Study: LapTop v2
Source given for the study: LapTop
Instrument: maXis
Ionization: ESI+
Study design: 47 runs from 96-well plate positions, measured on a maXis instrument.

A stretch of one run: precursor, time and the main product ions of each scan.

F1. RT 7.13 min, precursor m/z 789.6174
STRONG: [785.5311, 786.0520, 786.5488]
MEDIUM: [122.9092, 129.0723, 157.1236, 160.0787, 169.1400, 184.0738, 189.1251, 225.1098, 281.1313, 333.2028, 347.1744, 417.3388, 454.3700, 507.2735, 575.3696, 589.3478, 687.4719, 773.5370, 787.4850]

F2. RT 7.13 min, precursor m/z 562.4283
STRONG: [559.4148, 560.4167]
WEAK: [105.0719, 119.0858, 166.0893, 223.0975, 233.1463, 264.1327, 264.1611, 283.2652, 309.2523, 314.2907, 359.2172, 421.2478, 459.6668, 466.2215, 522.2820, 541.4461, 544.3652, 546.4008, 551.2067, 560.3520]

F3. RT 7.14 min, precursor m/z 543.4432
STRONG: [540.3542, 541.3709]
MEDIUM: [93.0677, 125.0972, 137.0579, 147.1137, 150.0953, 151.1080, 181.1280, 197.1129, 216.0088, 219.1122, 225.0326, 225.1131, 257.1634, 263.1125, 269.1400, 287.1432, 291.2714, 531.5396, 540.8555, 541.8581]

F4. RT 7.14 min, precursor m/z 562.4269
STRONG: [559.4174, 560.4199]
WEAK: [207.1296, 235.1336, 251.0961, 261.1419, 293.2397, 302.1669, 325.1927, 359.2055, 365.1841, 374.2381, 388.6538, 392.6588, 417.3190, 437.1163, 445.3342, 451.3196, 463.0759, 523.3850, 539.5930, 560.3568]

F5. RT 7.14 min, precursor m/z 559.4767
STRONG: [301.2094, 302.2104, 557.3964]
MEDIUM: [157.0765, 171.0880, 174.1159, 211.1007, 216.2280, 219.1031, 221.1507, 235.1317, 236.1317, 261.1501, 319.2140, 324.0140, 341.1402, 347.2532, 390.9938, 391.3163, 499.1007, 511.3069, 524.2432]

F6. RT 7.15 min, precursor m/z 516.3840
STRONG: [202.1236, 248.1272, 456.3047, 516.3815]
MEDIUM: [147.1177, 174.1254, 175.1122, 193.1154, 220.1337, 221.1083, 221.1303, 249.1315, 257.2523, 266.1393, 267.1401, 304.1908, 344.1825, 400.2393, 404.2026, 457.3109, 513.3526]
WEAK: [177.1174]

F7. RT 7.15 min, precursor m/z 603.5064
STRONG: [144.0999, 165.0952, 246.1509, 247.1379, 247.1581, 256.1324, 274.1461, 292.1528, 366.2319, 370.1923, 430.2266, 542.3503, 543.3442, 601.4120, 603.5067]
MEDIUM: [200.1440, 201.1269, 216.1017, 219.1651, 230.1504, 490.2467, 535.3608]

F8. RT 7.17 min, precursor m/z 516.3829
STRONG: [248.1280, 257.2494]
MEDIUM: [105.0703, 137.0185, 174.1332, 175.1119, 193.1310, 202.1224, 203.1069, 226.2126, 227.1377, 229.7435, 230.1220, 233.0952, 239.2375, 289.2288, 317.1698, 322.1878, 344.1820, 401.2166, 456.3152, 457.3104]

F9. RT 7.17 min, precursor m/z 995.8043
STRONG: [509.3447]
MEDIUM: [510.3450]
WEAK: [193.1212, 197.0767, 233.0766, 441.2211, 493.3520, 505.3499, 506.3521, 507.3322, 508.3316, 508.3652, 511.3495, 513.3737, 521.3772, 531.3218, 535.3644, 991.6216, 992.5858, 992.6355, 993.6198, 993.6654]

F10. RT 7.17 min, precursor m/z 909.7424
STRONG: [219.0549, 510.3482, 906.5834, 907.5691]
MEDIUM: [333.1589, 391.2223, 391.2537, 415.2114, 419.2145, 437.2040, 441.2188, 447.2882, 451.2996, 453.3283, 481.3549, 487.3039, 509.3456, 531.3462, 621.3287, 651.3549, 862.4780, 905.5880]

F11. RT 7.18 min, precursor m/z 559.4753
STRONG: [97.0612, 233.1168, 301.2103, 348.2534]
MEDIUM: [139.1167, 170.8048, 174.0950, 209.1121, 211.1616, 214.1629, 230.1385, 249.1008, 300.3311, 302.1084, 313.2752, 314.2781, 347.2560, 421.2895, 463.3973, 492.3434, 557.3753, 557.4155]

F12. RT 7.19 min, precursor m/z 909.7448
STRONG: [313.2797, 451.2968, 481.3519, 905.6105, 906.5834, 907.6169]
MEDIUM: [197.1003, 289.1748, 349.1707, 351.1791, 357.3195, 391.2079, 441.2143, 447.3128, 453.3171, 482.3320, 485.3370, 491.3396, 507.4018, 513.3916, 905.5671, 907.5878]

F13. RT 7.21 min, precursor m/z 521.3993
STRONG: [209.0790]
MEDIUM: [210.0778, 211.0935, 313.2734, 518.8438, 519.3593]
WEAK: [76.9982, 105.0687, 107.0916, 109.1012, 161.0971, 191.0227, 225.1073, 229.0598, 263.1259, 267.1143, 267.1261, 268.1201, 321.8059, 456.3611, 477.3591, 505.2238]

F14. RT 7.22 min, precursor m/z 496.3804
STRONG: [123.0819, 151.0709, 225.1184, 233.2258, 243.1200, 313.2730, 493.3485, 494.3542]
MEDIUM: [66.8893, 95.0907, 111.0446, 169.1119, 240.2474, 245.1404, 377.2920, 453.2653, 481.3346, 481.3510, 482.3470, 483.3630, 493.8153, 494.5732]

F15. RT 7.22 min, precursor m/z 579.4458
STRONG: [267.1194, 323.1455, 576.4026, 577.4099]
MEDIUM: [80.8974, 135.1164, 177.0990, 186.1133, 189.0982, 209.1063, 210.1197, 225.1073, 235.1368, 243.0635, 267.1715, 268.1183, 269.1206, 307.1566, 313.2656, 321.2354, 345.2012, 493.3553]

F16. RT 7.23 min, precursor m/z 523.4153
STRONG: [211.0937, 521.3408]
MEDIUM: [209.0755, 212.0957, 267.1157, 313.2720, 314.2793]
WEAK: [105.0714, 131.0902, 135.0841, 201.1605, 210.0844, 239.2331, 267.1604, 304.1892, 314.9439, 319.0117, 335.2527, 402.4722, 421.6691, 436.2689, 443.0193]

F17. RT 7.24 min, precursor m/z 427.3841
STRONG: [105.0681, 107.0851, 111.0099, 141.0702, 150.0589, 157.0990, 158.1076, 161.1320, 175.1277, 181.0586, 189.0161, 273.1875, 273.2565, 286.0081, 299.2981, 301.2691, 309.2564, 311.2833, 408.2896, 425.3087, 425.3466]
MEDIUM: [128.0661]

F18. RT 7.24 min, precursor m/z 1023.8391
STRONG: [523.3602]
MEDIUM: [524.3648]
WEAK: [211.0950, 267.1209, 313.2717, 314.2761, 519.3665, 521.3416, 522.3558, 525.3720, 579.3800, 580.3939, 1021.6446]

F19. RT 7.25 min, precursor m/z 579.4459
STRONG: [267.1190, 577.4063]
MEDIUM: [119.0843, 145.1083, 161.0996, 167.1073, 223.0564, 248.1295, 263.1240, 265.1054, 268.1289, 321.1240, 323.1425, 545.3434, 576.3961]
WEAK: [52.9022, 181.1209, 195.1341, 239.1698, 333.1589, 381.0998, 407.3271]

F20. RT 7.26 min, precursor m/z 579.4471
STRONG: [577.3967]
MEDIUM: [171.1062, 210.1109, 267.1230, 323.1423, 341.1566, 536.3966, 537.3181, 576.3967]
WEAK: [107.0885, 156.0911, 181.1280, 187.1098, 202.0922, 257.1411, 268.1199, 273.1446, 277.1779, 289.1364, 314.2806, 314.3159, 489.7975]

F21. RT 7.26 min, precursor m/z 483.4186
STRONG: [481.3500]
MEDIUM: [107.0853, 171.1026]
WEAK: [97.1024, 109.0595, 119.0882, 122.9734, 124.0873, 125.0972, 137.0649, 158.1100, 189.0917, 189.1473, 209.1119, 227.1205, 237.1289, 239.2329, 313.2767, 326.2730, 397.0885, 439.3267, 441.3422]

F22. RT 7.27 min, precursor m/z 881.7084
STRONG: [267.1123, 384.3171, 523.3596, 525.3811, 879.5505, 879.5959]
MEDIUM: [138.0462, 147.0848, 383.3113, 467.3693, 481.3539, 521.3456, 522.3344, 535.3687, 545.3441, 550.4327, 567.3240, 587.3469, 618.4433, 763.5240, 878.5795, 878.6362]

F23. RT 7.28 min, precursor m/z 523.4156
STRONG: [521.3438]
MEDIUM: [211.0942, 313.2744]
WEAK: [95.0875, 163.0792, 171.1012, 207.1067, 209.0809, 210.0839, 212.1048, 245.1384, 265.1058, 267.1208, 268.1221, 314.2767, 315.2831, 335.2508, 456.8961, 460.3455, 495.8806, 516.7531, 521.2759]

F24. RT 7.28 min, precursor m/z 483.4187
STRONG: [97.1008, 125.0949, 171.1004, 227.1254, 481.3566]
MEDIUM: [56.9544, 92.0705, 95.0847, 107.0871, 108.0907, 135.0829, 144.9318, 153.0885, 165.1654, 165.9690, 221.2275, 239.2339, 240.2442, 301.2205, 325.2698, 448.3882, 481.8467]

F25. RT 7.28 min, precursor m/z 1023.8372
STRONG: [523.3607]
MEDIUM: [521.3438, 524.3633]
WEAK: [211.0940, 522.3478, 525.3651]

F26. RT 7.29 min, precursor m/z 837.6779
STRONG: [522.3372, 523.3573, 833.5521, 833.6011, 834.5534, 835.5471]
MEDIUM: [113.0958, 153.0871, 160.1015, 173.1385, 184.1045, 197.0816, 238.8437, 310.2220, 343.2369, 439.3286, 440.3401, 494.3194, 512.1255, 539.2603, 691.4410, 835.0926]

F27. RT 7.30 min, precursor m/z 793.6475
STRONG: [789.5287, 791.5207]
MEDIUM: [109.1053, 121.1215, 161.1299, 173.0994, 177.0805, 191.1064, 305.2932, 307.1235, 310.1278, 315.3746, 323.1916, 421.7427, 431.3775, 483.3194, 498.2531, 507.2954, 725.9867, 774.4777, 790.4941, 790.5412]

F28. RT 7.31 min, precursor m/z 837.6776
STRONG: [524.3498, 833.5530, 835.5296, 835.5664]
MEDIUM: [107.0463, 107.0854, 121.1040, 131.0857, 143.0873, 233.1134, 317.1747, 337.1306, 365.1529, 397.2060, 437.3578, 457.3047, 465.3170, 479.3275, 485.2428, 523.3549, 834.5373, 834.5858]

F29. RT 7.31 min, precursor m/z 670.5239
STRONG: [667.4034, 667.4540, 667.4708]
MEDIUM: [115.0712, 125.1018, 139.0802, 165.1351, 171.1029, 181.1201, 205.1883, 227.1267, 247.0980, 261.1138, 313.2813, 321.2711, 417.2112, 487.3365, 546.8793, 641.4247, 651.4534, 668.4468, 668.5151]

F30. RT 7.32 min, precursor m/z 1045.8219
STRONG: [523.3588, 545.3427, 549.3739]
MEDIUM: [233.0800, 289.1017, 521.3381, 524.3633, 546.3507, 547.3589, 550.3790]
WEAK: [177.0858, 211.0892, 315.2806, 473.3211, 522.3468, 525.3766, 551.3867, 575.3998, 577.3698, 579.4159, 698.4399, 1042.6368]
